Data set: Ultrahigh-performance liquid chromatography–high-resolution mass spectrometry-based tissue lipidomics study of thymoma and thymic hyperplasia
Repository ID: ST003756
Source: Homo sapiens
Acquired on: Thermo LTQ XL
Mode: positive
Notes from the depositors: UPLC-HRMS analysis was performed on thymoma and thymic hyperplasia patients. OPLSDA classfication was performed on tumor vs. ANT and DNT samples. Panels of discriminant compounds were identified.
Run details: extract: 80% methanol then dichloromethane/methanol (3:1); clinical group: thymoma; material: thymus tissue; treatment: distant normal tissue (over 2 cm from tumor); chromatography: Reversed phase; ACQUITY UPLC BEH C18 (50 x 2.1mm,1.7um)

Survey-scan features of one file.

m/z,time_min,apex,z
427.356,1.02,2.7e4,1
312.362,1.02,2.6e4,-
322.273,1.02,1.7e4,-
350.304,1.02,1.4e4,-
758.167,1.02,1.4e4,-
485.358,1.02,1.3e4,-
284.294,1.02,1.0e4,-
636.420,1.02,9.7e3,-
198.642,1.02,9.6e3,-
758.502,1.02,9.3e3,3
722.483,1.02,8.7e3,3
533.501,1.02,6.1e3,-
120.078,1.02,5.6e3,-
620.392,1.02,5.5e3,-
564.257,1.02,5.3e3,-
119.089,1.02,4.2e3,-
879.539,1.02,3.6e3,-
274.280,1.02,3.2e3,-
707.804,1.03,2.2e4,3
722.477,1.03,1.5e4,3
305.247,1.03,1.3e4,-
482.403,1.03,1.2e4,-
328.320,1.03,1.1e4,-
364.341,1.03,8.3e3,-
713.809,1.03,7.4e3,-
728.819,1.03,7.1e3,-
1083.707,1.03,5.7e3,-
1052.693,1.03,4.9e3,-
338.341,1.03,4.3e3,-
581.396,1.03,4.1e3,-
292.284,1.05,3.7e4,-
693.129,1.05,3.3e4,3
394.351,1.05,1.6e4,-
438.377,1.05,1.5e4,-
275.258,1.05,1.2e4,-
456.289,1.05,8.4e3,-
320.316,1.05,5.8e3,-
443.268,1.05,5.0e3,-
1061.696,1.05,4.9e3,2
760.573,1.05,4.4e3,-
678.454,1.07,5.1e4,3
986.650,1.07,2.8e4,2
987.654,1.07,1.8e4,-
1008.663,1.07,1.4e4,2
1030.675,1.07,6.1e3,2
263.237,1.07,5.3e3,-
510.353,1.07,5.0e3,-
1039.681,1.07,4.2e3,-
663.779,1.08,7.6e4,3
650.437,1.08,5.1e4,1
350.325,1.08,1.2e4,-
676.452,1.08,1.2e4,1
554.173,1.08,9.6e3,1
518.366,1.08,8.1e3,-
364.215,1.08,7.5e3,-
755.528,1.08,6.9e3,-
302.245,1.08,6.3e3,-
716.548,1.08,6.3e3,-
618.358,1.08,4.4e3,-
601.334,1.08,4.1e3,-
850.578,1.08,3.8e3,-
196.126,1.08,3.1e3,-
964.638,1.10,4.9e4,2
325.321,1.10,3.1e4,-
482.358,1.10,1.6e4,-
438.296,1.10,1.2e4,-
672.523,1.10,9.3e3,1
371.362,1.10,8.5e3,-
848.562,1.10,6.3e3,1
439.236,1.10,3.3e3,-
526.312,1.12,5.9e4,1
712.003,1.12,1.2e4,-
628.497,1.12,1.1e4,1
532.338,1.12,1.0e4,-
508.374,1.12,1.0e4,-
546.397,1.12,9.7e3,-
824.563,1.12,9.3e3,1
711.502,1.12,7.4e3,-
733.514,1.12,6.9e3,2
840.555,1.12,6.2e3,-
172.115,1.12,5.1e3,-
678.433,1.12,4.1e3,-
619.753,1.13,6.8e4,3
605.077,1.13,4.7e4,3
103.122,1.13,3.1e4,-
354.336,1.13,1.6e4,-
689.489,1.13,1.4e4,2
399.393,1.13,1.3e4,-
808.567,1.13,8.7e3,1
284.331,1.13,8.4e3,-
806.551,1.13,7.5e3,1
878.536,1.13,7.2e3,-
102.348,1.13,7.0e3,-
665.460,1.13,5.9e3,2
558.353,1.13,5.2e3,-
341.316,1.13,4.7e3,-
687.475,1.13,4.2e3,2
864.557,1.13,4.2e3,1
388.392,1.13,4.0e3,-
267.982,1.13,3.9e3,-
709.488,1.13,3.9e3,2
158.081,1.13,3.4e3,-
494.322,1.13,3.0e3,-
436.341,1.15,6.6e4,1
270.315,1.15,4.5e4,1
115.122,1.15,2.4e4,-
645.464,1.15,1.5e4,2
667.477,1.15,1.5e4,2
584.471,1.15,1.5e4,1
181.988,1.15,8.3e3,-
643.448,1.15,6.5e3,-
196.154,1.15,6.0e3,-
846.547,1.15,5.9e3,1
838.539,1.15,5.6e3,1
868.586,1.15,5.6e3,2
464.311,1.15,4.8e3,-
750.488,1.15,4.8e3,-
934.627,1.15,4.4e3,-
913.116,1.15,3.7e3,-
822.547,1.17,3.2e4,1
116.143,1.17,3.1e4,-
374.362,1.17,2.5e4,-
113.107,1.17,1.9e4,-
103.111,1.17,1.7e4,-
623.451,1.17,1.5e4,2
590.402,1.17,1.4e4,3
141.113,1.17,8.5e3,-
891.103,1.17,6.7e3,-
638.400,1.17,6.2e3,-
575.727,1.17,5.8e3,3
143.154,1.17,5.3e3,-
221.060,1.17,5.2e3,-
460.282,1.17,4.9e3,-
460.254,1.17,4.7e3,-
836.586,1.17,4.4e3,-
429.346,1.17,4.4e3,-
741.476,1.17,3.9e3,-
802.534,1.17,3.6e3,-
259.966,1.17,3.0e3,-
540.445,1.18,1.6e4,1
601.438,1.18,1.4e4,2
420.288,1.18,1.2e4,-
122.125,1.18,4.5e3,-
846.060,1.18,3.1e3,2
855.039,1.18,2.9e3,-
422.346,1.20,1.7e4,-
496.419,1.20,1.4e4,1
579.425,1.20,1.2e4,2
196.747,1.20,8.7e3,-
564.394,1.20,5.3e3,-
372.346,1.20,5.0e3,-
680.448,1.20,3.4e3,-
180.101,1.20,2.9e3,-
431.383,1.22,6.5e4,1
511.518,1.22,4.0e4,1
565.401,1.22,1.4e4,1
557.412,1.22,9.4e3,2
622.406,1.22,8.5e3,-
173.132,1.22,3.2e3,-
261.130,1.22,3.0e3,-
328.320,1.23,2.8e4,-
790.038,1.23,1.6e4,-
273.290,1.23,1.3e4,-
282.269,1.23,7.8e3,-
550.385,1.23,7.2e3,-
561.533,1.23,6.8e3,-
1096.792,1.23,4.5e3,-
482.150,1.23,4.3e3,-
1140.818,1.23,3.8e3,-
327.336,1.25,3.9e4,1
452.393,1.25,1.3e4,1
488.392,1.25,9.6e3,-
532.225,1.25,7.1e3,-
198.642,1.25,6.8e3,-
434.217,1.25,6.1e3,-
535.398,1.25,6.1e3,2
398.246,1.25,5.7e3,-
438.239,1.25,5.3e3,-
245.194,1.25,4.4e3,-
790.537,1.25,4.1e3,-
662.475,1.25,3.8e3,-
697.449,1.25,3.5e3,-
445.365,1.25,3.0e3,-
366.230,1.27,2.9e4,1
623.528,1.27,2.4e4,1
996.760,1.27,2.0e4,1
647.501,1.27,1.9e4,1
458.304,1.27,1.6e4,1
715.487,1.27,1.6e4,1
665.574,1.27,1.6e4,1
928.773,1.27,7.9e3,-
151.061,1.27,7.6e3,-
564.568,1.27,6.8e3,-
1052.762,1.27,6.5e3,-
444.361,1.27,6.1e3,-
679.517,1.27,5.8e3,-
472.356,1.27,5.7e3,-
428.408,1.27,4.2e3,-
785.502,1.27,4.2e3,-
732.478,1.27,4.0e3,-
